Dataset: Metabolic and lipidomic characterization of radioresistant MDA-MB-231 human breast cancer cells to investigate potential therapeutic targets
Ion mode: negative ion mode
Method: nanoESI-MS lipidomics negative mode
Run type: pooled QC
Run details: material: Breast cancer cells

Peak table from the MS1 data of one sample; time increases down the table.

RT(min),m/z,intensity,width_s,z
1.49,597.0,3.6e3,2,-
1.49,766.5,2.9e3,6,1
1.49,832.6,4.0e3,3,-
1.49,1038.8,3.9e3,22,1
1.49,750.6,3.7e3,7,-
1.49,774.5,3.4e3,6,-
1.49,540.0,3.4e3,1,-
1.49,511.1,6.3e3,5,-
1.49,556.5,4.7e3,1,-
1.49,719.6,3.8e3,15,-
1.49,832.2,3.7e3,23,-
1.49,508.1,2.9e3,4,-
1.50,590.0,5.1e3,4,-
1.50,598.5,3.3e3,2,-
1.50,835.5,5.4e3,2,-
1.50,808.7,4.4e3,1,-
1.50,832.5,3.8e3,6,-
1.50,533.1,3.7e3,9,-
1.50,623.9,3.2e3,22,-
1.50,1087.0,2.8e3,4,-
1.50,718.6,6.1e3,6,-
1.50,886.6,5.9e3,6,-
1.50,630.7,5.1e3,1,-
1.50,863.8,4.0e3,1,-
1.50,551.4,3.5e3,4,-
1.50,1039.7,3.5e3,4,-
1.50,832.9,3.3e3,6,-
1.50,556.9,5.1e3,8,-
1.50,761.8,4.1e3,3,-
1.50,775.6,3.4e3,3,-
1.50,1042.9,2.9e3,2,-
1.50,583.6,5.9e3,2,-
1.50,567.2,5.3e3,9,-
1.50,592.0,5.3e3,7,1
1.50,579.1,4.0e3,6,-
1.50,551.2,3.9e3,4,-
1.50,746.7,3.6e3,3,-
1.50,509.9,3.5e3,3,-
1.50,832.1,3.4e3,1,-
1.50,1040.2,3.2e3,8,1
1.51,608.4,6.3e3,2,-
1.51,748.7,4.8e3,2,-
1.51,809.0,4.5e3,6,-
1.51,552.5,3.2e3,2,-
1.51,1012.7,3.0e3,13,-
1.51,745.5,3.0e3,2,-
1.51,559.2,7.2e3,8,-
1.51,790.3,5.7e3,7,-
1.51,560.5,5.5e3,2,-
1.51,750.6,3.8e3,6,-
1.51,1066.6,4.8e3,7,-
1.51,534.0,4.3e3,3,-
1.51,567.8,4.1e3,1,-
1.51,582.6,6.8e3,7,-
1.51,759.3,5.4e3,7,-
1.51,784.2,4.9e3,15,-
1.51,567.4,4.0e3,2,-
1.51,862.6,2.9e3,10,-
1.51,619.0,2.9e3,9,-
1.52,539.0,7.0e3,4,-
1.52,806.7,5.4e3,12,-
1.52,886.9,4.1e3,1,-
1.52,548.0,2.8e3,4,-
1.52,587.7,5.2e3,5,-
1.52,534.4,4.7e3,1,-
1.52,557.7,3.8e3,8,-
1.52,887.2,3.5e3,1,-
1.52,1038.1,3.5e3,2,-
1.52,1064.0,3.2e3,3,-
1.52,887.6,7.3e3,6,-
1.52,808.1,7.0e3,7,-
1.52,612.4,5.6e3,2,-
1.52,774.5,4.3e3,6,-
1.52,1067.7,3.8e3,6,-
1.52,1087.6,3.4e3,11,-
1.52,606.8,5.6e3,8,-
1.52,550.7,2.9e3,4,-
1.52,747.7,7.3e3,3,-
1.52,592.1,5.6e3,1,-
1.52,511.4,5.3e3,1,-
1.52,612.8,4.6e3,2,-
1.52,617.1,4.4e3,3,-
1.52,783.8,4.1e3,5,-
1.52,805.5,3.6e3,12,-
1.52,1065.8,3.2e3,4,-
1.52,889.6,3.0e3,3,-
1.53,611.0,7.0e3,4,-
1.53,595.6,3.8e3,2,-
1.53,617.4,3.6e3,7,-
1.53,1037.2,3.3e3,6,-
1.53,582.3,6.7e3,6,-
1.53,1014.4,3.2e3,3,-
1.53,634.8,3.1e3,19,-
1.53,588.8,4.6e3,12,-
1.53,597.8,4.1e3,15,-
1.53,510.1,4.0e3,4,-
1.53,613.7,3.9e3,6,-
1.53,776.7,3.9e3,3,-
1.53,746.6,3.3e3,7,-
1.53,640.9,3.0e3,10,-
1.53,591.7,3.0e3,2,-
1.53,612.2,6.5e3,13,-
1.53,776.6,4.9e3,3,-
1.53,1067.5,4.3e3,11,-
1.53,540.1,4.0e3,8,-
1.53,810.1,3.6e3,6,-
1.53,757.5,3.1e3,4,-
1.53,835.6,6.1e3,4,-
1.53,819.4,4.6e3,8,-
1.53,508.2,3.1e3,6,-
1.54,538.1,6.0e3,9,-
1.54,597.2,4.4e3,19,-
1.54,809.9,4.2e3,5,1
1.54,758.3,5.3e3,12,-
1.54,590.6,3.5e3,9,-
1.54,557.6,3.2e3,1,-
1.54,592.7,3.1e3,1,-
1.54,643.1,2.8e3,3,-
1.54,535.9,7.1e3,1,-
1.54,816.5,3.7e3,1,-
1.54,1041.4,3.4e3,8,-
1.54,569.2,3.3e3,4,-
1.54,612.9,5.4e3,11,-
1.54,509.3,5.4e3,4,-
1.54,611.7,5.4e3,1,-
1.54,567.8,4.7e3,1,-
1.54,809.8,4.7e3,15,-
1.54,581.8,3.6e3,1,-
1.54,1062.5,3.2e3,5,-
1.55,809.3,4.9e3,15,-
1.55,1067.0,4.1e3,6,-
1.55,640.1,3.7e3,8,-
1.55,883.5,3.5e3,9,-
1.55,597.4,3.5e3,2,-
1.55,569.0,3.2e3,4,-
1.55,620.0,2.9e3,13,-
1.55,820.5,2.9e3,9,-
1.55,1087.1,2.8e3,3,1
1.55,836.7,4.1e3,1,-
1.55,748.2,3.7e3,2,-
1.55,512.1,3.3e3,8,-
1.55,599.3,3.1e3,5,-
1.55,1086.4,2.8e3,4,-
1.55,886.6,7.2e3,6,-
1.55,615.5,4.8e3,4,-
1.55,721.5,4.4e3,6,-
1.55,641.9,3.3e3,9,-
1.55,812.5,3.1e3,5,-
1.55,887.6,6.9e3,5,-
1.55,1068.6,4.0e3,7,-
1.55,804.5,3.6e3,10,-
1.55,785.1,6.9e3,7,-
1.55,608.6,5.8e3,1,-
1.55,864.6,3.6e3,8,-
1.56,818.7,5.3e3,1,-
1.56,632.9,3.7e3,6,-
1.56,889.6,3.2e3,4,-
1.56,792.5,3.1e3,6,-
1.56,626.5,2.8e3,1,-
1.56,818.4,6.5e3,10,1
1.56,609.6,6.3e3,6,-
1.56,759.5,5.9e3,5,-
1.56,579.9,4.6e3,4,-
1.56,775.6,4.1e3,6,-
1.56,553.0,3.1e3,2,-
1.56,598.4,2.9e3,3,-
1.56,718.6,5.7e3,3,-
1.56,835.6,5.1e3,5,-
1.56,577.6,4.4e3,4,-
1.56,805.7,3.7e3,4,-
1.56,611.1,6.9e3,10,-
1.56,612.6,5.5e3,10,-
1.56,539.5,4.6e3,2,-
1.56,784.8,4.5e3,4,-
1.56,580.2,4.3e3,5,-
1.56,508.6,4.2e3,3,-
1.56,831.9,3.7e3,8,-
1.56,1038.7,3.5e3,3,-
1.56,1036.5,3.1e3,7,-
1.56,625.9,3.1e3,4,-
1.57,568.2,6.9e3,6,-
1.57,569.1,4.2e3,4,-
1.57,610.4,7.3e3,3,-
1.57,578.1,7.0e3,5,1
1.57,808.4,6.3e3,9,-
1.57,861.5,4.3e3,7,-
1.57,640.0,3.6e3,5,-
1.57,749.6,3.5e3,6,-
1.57,889.5,3.4e3,10,-
1.57,510.5,3.3e3,5,-
1.57,1070.7,3.1e3,6,-
1.57,1038.3,5.1e3,1,-
1.57,540.1,5.0e3,9,-
1.57,719.7,4.8e3,7,-
1.57,588.4,3.5e3,2,-
1.57,549.8,3.5e3,7,-
1.57,622.9,2.9e3,1,-
1.57,628.0,2.8e3,3,-
1.57,595.1,5.8e3,7,-
1.57,556.8,4.8e3,3,-
1.57,1061.8,3.1e3,8,-
1.57,509.0,7.3e3,3,-
1.57,611.8,6.3e3,11,-
1.57,810.4,4.8e3,13,-
1.57,835.3,4.1e3,1,-
1.57,552.0,4.1e3,5,1
1.57,642.1,2.9e3,5,-
1.58,789.4,6.5e3,11,-
1.58,1065.3,3.8e3,5,-
1.58,862.5,3.2e3,4,-
1.58,760.8,7.3e3,9,-
1.58,610.0,7.3e3,3,-
1.58,607.7,5.4e3,6,-
1.58,591.6,3.9e3,2,-
1.58,805.1,3.6e3,3,-
1.58,1065.2,3.4e3,6,-
1.58,508.3,3.2e3,2,-
1.58,637.0,2.9e3,4,-
1.58,511.1,6.5e3,7,1
1.58,748.7,6.0e3,1,-
1.58,589.1,5.6e3,6,-
1.58,618.0,4.2e3,9,-
1.58,790.1,4.0e3,2,-
1.58,816.7,3.4e3,1,-
1.58,1039.6,3.4e3,13,-
1.58,567.5,3.3e3,1,-
1.58,634.1,3.2e3,4,-
1.58,599.4,3.0e3,4,-
1.58,556.9,6.0e3,9,-
1.58,1040.7,4.8e3,6,-
1.58,836.5,4.6e3,6,-
1.58,887.3,4.0e3,1,-
1.58,510.1,3.2e3,5,-
1.58,592.6,3.0e3,1,-
1.58,1042.5,3.0e3,1,-
1.59,508.8,5.7e3,2,-
1.59,764.4,3.6e3,6,-
1.59,775.8,3.0e3,2,-
1.59,1090.3,3.0e3,1,-
1.59,883.7,2.9e3,4,-
1.59,580.9,3.6e3,6,-
1.59,626.2,3.3e3,12,1
1.59,628.2,3.2e3,5,-
1.59,722.5,3.2e3,7,-
1.59,693.6,2.8e3,6,1
1.59,887.6,7.3e3,8,-
1.59,534.6,6.9e3,3,-
1.59,538.1,6.5e3,6,-
1.59,1041.6,3.9e3,3,-
1.59,766.5,3.5e3,4,-
1.59,1088.1,3.0e3,2,-
1.59,911.6,2.8e3,3,-
1.59,576.0,4.0e3,4,-
1.59,844.5,3.5e3,5,-
1.59,1029.7,3.4e3,2,1
1.59,1063.2,3.1e3,6,-
1.59,718.5,5.4e3,4,-
1.59,633.1,4.1e3,5,-
1.59,883.5,3.8e3,3,-
1.59,750.6,3.7e3,6,1
1.59,720.6,3.3e3,6,-
1.60,568.2,6.7e3,2,-
1.60,774.6,3.5e3,5,-
1.60,642.1,3.0e3,10,1
1.60,589.2,4.8e3,4,-
1.60,778.6,3.2e3,4,-
1.60,549.1,3.2e3,6,-
1.60,773.6,3.0e3,4,-
1.60,1063.4,3.2e3,8,-
1.60,601.9,3.1e3,6,-
1.60,535.9,7.3e3,1,-
1.60,608.1,6.8e3,8,-
1.60,609.4,6.6e3,6,-
1.60,535.6,6.3e3,4,-
1.60,559.6,4.5e3,4,-
1.60,1040.5,4.3e3,8,-
1.60,1060.7,3.3e3,4,1
1.60,548.1,3.2e3,13,-
1.60,1061.3,2.9e3,3,-
1.60,1063.8,2.9e3,7,-
1.60,596.1,7.1e3,6,-
1.60,590.0,5.9e3,8,-
1.60,613.0,5.7e3,4,-
1.60,549.0,3.2e3,5,-
1.60,556.2,3.1e3,2,-
1.60,551.2,3.0e3,2,-
1.60,634.8,2.9e3,1,-
1.61,539.1,6.4e3,6,-
1.61,863.6,6.3e3,7,-
1.61,590.2,5.9e3,6,1
1.61,509.0,5.7e3,8,-
1.61,617.1,4.6e3,6,-
1.61,831.4,3.4e3,7,-
1.61,744.6,3.3e3,6,-
1.61,576.6,2.9e3,6,-
1.61,592.3,4.6e3,1,-
1.61,613.8,4.0e3,4,-
1.61,811.4,3.3e3,17,1
1.61,819.7,2.9e3,1,-
1.61,807.7,7.3e3,7,-
1.61,538.3,6.3e3,12,-
1.61,808.4,6.0e3,6,-
1.61,551.2,4.4e3,5,-
1.61,581.9,4.2e3,2,-
1.61,834.5,3.9e3,9,-
1.61,751.6,3.0e3,4,-
1.61,862.7,2.9e3,3,-
1.61,623.0,2.9e3,7,-
1.61,888.6,4.7e3,7,-
1.61,773.6,3.4e3,5,-
1.61,745.6,2.8e3,7,-
1.62,593.4,4.0e3,2,-
1.62,511.4,3.8e3,2,-
1.62,775.6,3.7e3,6,-
1.62,1039.0,3.6e3,26,1
1.62,783.7,3.4e3,2,-
1.62,748.2,3.0e3,2,-
1.62,595.4,6.1e3,2,-
1.62,759.2,5.0e3,5,-
1.62,630.7,4.8e3,16,-
1.62,597.2,4.0e3,8,-
1.62,719.6,3.8e3,6,-
1.62,805.8,3.3e3,4,-
1.62,626.1,3.3e3,8,1
1.62,616.4,5.4e3,2,-
1.62,835.8,5.1e3,1,-
1.62,809.6,3.6e3,1,-
1.62,632.8,3.3e3,2,-
1.62,612.1,6.6e3,7,-
1.62,577.9,5.8e3,2,-
1.62,598.1,4.8e3,5,-
1.62,774.6,4.7e3,2,-
1.62,630.3,4.1e3,10,-
1.62,639.9,4.0e3,13,-
1.62,887.8,7.0e3,1,1
1.62,792.5,3.7e3,2,-
1.62,639.9,3.5e3,3,-
1.62,1086.2,3.3e3,5,-
1.62,591.7,3.2e3,1,-
1.62,1014.5,3.1e3,13,-
1.62,812.2,2.8e3,18,-
1.63,835.6,6.0e3,5,-
1.63,580.1,5.2e3,7,-
1.63,600.1,3.9e3,9,-
1.63,549.2,3.3e3,1,-
1.63,1088.7,3.2e3,3,-
1.63,1038.3,3.1e3,13,-
1.63,1069.3,3.1e3,5,1
1.63,598.5,3.0e3,3,-
1.63,582.3,6.9e3,8,-
1.63,612.8,5.5e3,6,-
1.63,784.7,4.3e3,4,-
1.63,618.0,4.0e3,3,-
1.63,634.0,3.2e3,6,-
1.63,831.2,3.0e3,2,-
1.63,819.5,5.0e3,2,-
1.63,576.0,4.6e3,5,-
1.63,641.3,3.9e3,6,-
1.63,1041.9,3.5e3,12,-
1.63,775.5,3.5e3,7,-
1.63,1088.1,3.4e3,1,-
1.63,776.6,3.4e3,8,-
1.63,1086.6,3.4e3,2,-
1.63,599.0,2.8e3,2,-
1.63,886.6,6.1e3,6,-
1.63,809.7,4.0e3,3,-
1.63,1088.6,3.4e3,12,-
1.63,509.6,3.3e3,1,-
1.63,599.3,3.2e3,8,-
1.63,607.4,4.3e3,2,-
1.63,861.7,4.1e3,11,-
1.63,835.1,3.3e3,4,-
1.64,761.3,6.7e3,13,-
1.64,790.7,5.0e3,2,-
1.64,810.3,4.4e3,11,-
1.64,591.2,3.7e3,8,-
1.64,631.0,3.6e3,10,-
1.64,1068.2,3.4e3,5,-
1.64,638.2,3.2e3,5,-
1.64,550.1,4.8e3,12,-
1.64,1062.4,4.7e3,2,-
1.64,887.4,4.3e3,1,-
1.64,766.6,3.4e3,5,-
1.64,833.2,3.4e3,2,-
1.64,635.0,3.4e3,11,1
1.64,624.1,3.0e3,12,-
1.64,568.1,7.2e3,7,-
1.64,556.8,5.3e3,8,-
1.64,784.1,5.1e3,18,-
1.64,750.6,3.6e3,5,-
1.64,616.9,3.5e3,9,-
1.64,577.1,3.4e3,9,-
1.64,623.8,3.3e3,3,-
1.64,791.5,3.3e3,6,-
1.64,764.5,2.9e3,4,1
1.64,812.6,2.9e3,2,-
1.65,615.3,3.6e3,6,-
1.65,886.6,6.1e3,5,-
1.65,577.6,5.5e3,1,-
1.65,538.7,4.6e3,3,-
